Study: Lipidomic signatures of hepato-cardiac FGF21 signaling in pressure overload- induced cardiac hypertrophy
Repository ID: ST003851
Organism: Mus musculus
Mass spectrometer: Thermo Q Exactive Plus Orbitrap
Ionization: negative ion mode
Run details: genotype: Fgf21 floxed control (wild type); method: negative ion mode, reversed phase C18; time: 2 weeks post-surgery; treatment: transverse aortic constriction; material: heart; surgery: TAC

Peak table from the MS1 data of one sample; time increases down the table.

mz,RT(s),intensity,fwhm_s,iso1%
273.0171,1017,6.9e4,140,-
423.0081,1017,6.8e4,182,-
195.8543,1017,3.8e5,9,-
191.8559,1017,1.9e5,8,-
226.9087,1017,1.2e5,9,-
294.9506,1017,1.0e5,8,-
213.8649,1017,1.0e5,8,-
201.8472,1017,9.2e4,8,-
323.0140,1017,9.1e4,136,-
294.8969,1017,8.7e4,8,-
194.9234,1017,6.9e4,8,-
182.9183,1017,6.7e4,11,-
226.8251,1017,6.5e4,9,-
218.8769,1018,3.3e5,9,14
185.9102,1018,1.5e5,5,-
157.8998,1018,1.1e5,23,-
229.8041,1018,1.1e5,9,-
287.8468,1018,1.0e5,10,-
316.8629,1018,8.0e4,10,-
232.8251,1018,6.8e4,8,-
227.9066,1018,6.6e4,9,-
289.8439,1018,6.5e4,14,-
198.9035,1019,3.4e5,35,-
314.8660,1019,2.2e5,12,-
341.8849,1019,1.3e5,14,-
183.9256,1019,8.5e4,16,-
231.8012,1019,6.9e4,10,-
280.9140,1019,6.8e4,10,-
224.8810,1019,1.2e5,11,-
206.9720,1019,9.0e4,92,-
918.8514,1021,1.2e5,4,64
339.0089,1022,6.7e4,69,-
355.0204,1023,1.1e5,182,-
944.8667,1023,7.6e4,4,71
401.8813,1025,1.8e5,40,-
218.9881,1025,1.3e5,82,-
276.9917,1025,7.4e4,177,-
932.8672,1031,2.9e5,4,73
958.8822,1032,9.5e4,7,79
358.9954,1032,7.0e4,149,-
391.0020,1033,7.4e4,125,-
247.8922,1035,3.7e5,47,-
234.8196,1035,3.5e5,5,-
218.8753,1035,3.4e5,6,-
218.8769,1035,2.5e5,7,-
194.8525,1035,2.5e5,6,-
220.8725,1035,2.1e5,7,-
217.9004,1035,2.1e5,5,-
191.8558,1035,1.7e5,7,-
162.8413,1035,1.4e5,6,-
193.8529,1035,1.4e5,5,-
236.8167,1035,1.4e5,5,-
222.8403,1035,1.2e5,5,-
244.9531,1035,1.1e5,7,-
164.8383,1035,1.1e5,5,-
249.8919,1035,1.0e5,9,-
197.9623,1035,6.5e4,5,-
197.8071,1036,3.9e5,19,-
191.8576,1036,2.5e5,7,-
253.7938,1036,1.6e5,5,-
180.8585,1036,1.1e5,7,-
224.8810,1036,9.2e4,5,-
255.7910,1036,8.9e4,5,-
200.8920,1036,8.4e4,6,-
279.8721,1037,8.1e4,60,-
373.0110,1040,1.0e5,208,-
946.8825,1040,1.2e5,4,66
437.0234,1042,7.3e4,105,-
308.9983,1046,8.1e4,129,-
960.8981,1049,1.6e5,3,64
188.9972,1051,6.9e4,131,-
218.9881,1052,1.2e5,9,-
164.8384,1053,7.4e4,6,-
180.9884,1064,8.5e4,186,-
443.8239,1065,7.0e4,98,-
226.9945,1068,9.9e4,157,-
218.9881,1072,1.3e5,16,-
218.9881,1073,1.1e5,10,-
222.8840,1082,3.7e5,5,-
323.8119,1083,6.6e4,49,-
199.8503,1088,8.1e4,5,-
263.7725,1089,1.1e5,75,-
1190.0648,1090,1.9e5,3,94
164.8383,1093,6.5e4,8,-
199.8503,1093,6.5e4,5,-
261.7753,1095,1.2e5,75,-
218.9881,1096,1.1e5,29,-
319.8176,1097,1.6e5,75,15
321.8148,1097,1.9e5,72,-
609.5585,1104,8.9e4,84,44
581.5274,1105,1.2e5,33,-
153.8674,1106,3.5e5,46,-
155.8645,1106,2.3e5,36,-
162.8413,1106,1.1e5,32,-
164.8383,1106,9.6e4,5,-
217.9006,1106,8.1e4,6,-
201.8013,1106,2.8e5,52,-
193.8148,1106,1.3e5,54,-
160.8409,1106,6.9e4,68,-
181.8365,1106,6.6e4,12,-
311.1641,1115,7.4e4,53,-
459.3277,1116,8.5e4,78,-
164.8383,1117,9.6e4,8,-
218.9881,1124,9.1e4,13,-
207.1384,1125,1.4e5,103,-
505.3333,1125,7.9e4,73,-
164.8384,1127,7.0e4,12,-
180.8586,1127,8.1e4,45,-
379.2695,1130,8.5e4,65,-
286.0108,1130,7.7e4,4,-
325.1811,1130,7.6e4,46,-
340.2041,1130,6.7e4,52,-
422.3287,1138,1.4e5,4,32
450.3598,1139,8.9e4,6,-
197.8514,1139,2.8e5,2,-
195.8544,1139,2.5e5,2,-
187.9410,1139,2.2e5,8,-
174.8280,1139,2.0e5,2,-
172.8309,1139,1.6e5,2,-
174.8262,1139,8.7e4,3,-
221.0243,1140,9.3e4,4,-
333.0188,1140,6.6e4,8,-
209.0037,1140,6.5e4,175,-
465.8768,1141,6.7e4,7,-
351.0092,1141,6.6e4,10,-
248.9605,1142,3.1e5,5,-
316.9484,1142,2.2e5,4,-
384.9362,1142,2.0e5,4,-
452.9236,1142,1.8e5,4,-
520.9107,1142,1.8e5,4,-
588.8987,1142,1.7e5,4,-
396.8916,1142,1.4e5,6,-
180.9722,1142,1.4e5,5,-
656.8863,1142,8.9e4,4,-
724.8734,1142,8.2e4,2,-
328.9045,1142,7.9e4,6,-
532.8667,1142,6.7e4,5,-
174.9550,1143,3.2e5,13,-
235.9259,1143,3.1e5,3,-
206.9720,1143,2.2e5,3,-
261.9143,1143,9.7e4,18,-
397.8897,1144,3.6e5,6,-
173.9251,1144,1.9e5,9,-
329.9025,1144,1.1e5,10,-
326.8881,1145,1.2e5,4,-
226.9625,1145,8.0e4,9,-
356.9150,1146,1.1e5,15,23
511.8666,1147,6.8e4,11,-
312.8367,1148,3.7e5,13,-
222.8403,1148,2.0e5,14,-
301.9559,1148,1.2e5,10,28
222.8839,1148,1.0e5,10,-
201.8486,1148,9.9e4,18,-
243.9134,1148,9.3e4,16,-
213.8508,1148,7.4e4,14,-
326.8888,1148,3.3e5,10,23
229.8612,1148,2.3e5,17,-
417.8763,1148,1.7e5,21,39
242.9056,1148,1.6e5,21,-
402.8813,1148,1.0e5,9,28
283.7817,1148,8.4e4,12,31
287.9038,1149,3.8e5,15,23
212.9101,1149,3.2e5,8,-
401.8812,1149,2.2e5,12,-
216.8455,1149,1.4e5,13,-
157.8997,1150,1.0e5,20,-
313.8368,1150,9.4e4,8,-
183.8551,1151,9.0e4,9,-
478.8303,1151,1.3e5,20,-
230.8614,1152,6.6e4,9,-
212.9101,1153,2.8e5,3,-
231.9313,1162,1.4e5,13,-
280.9139,1162,7.0e4,6,-
212.9101,1170,2.7e5,25,-
202.8563,1172,2.9e5,7,-
215.8453,1181,2.6e5,10,-
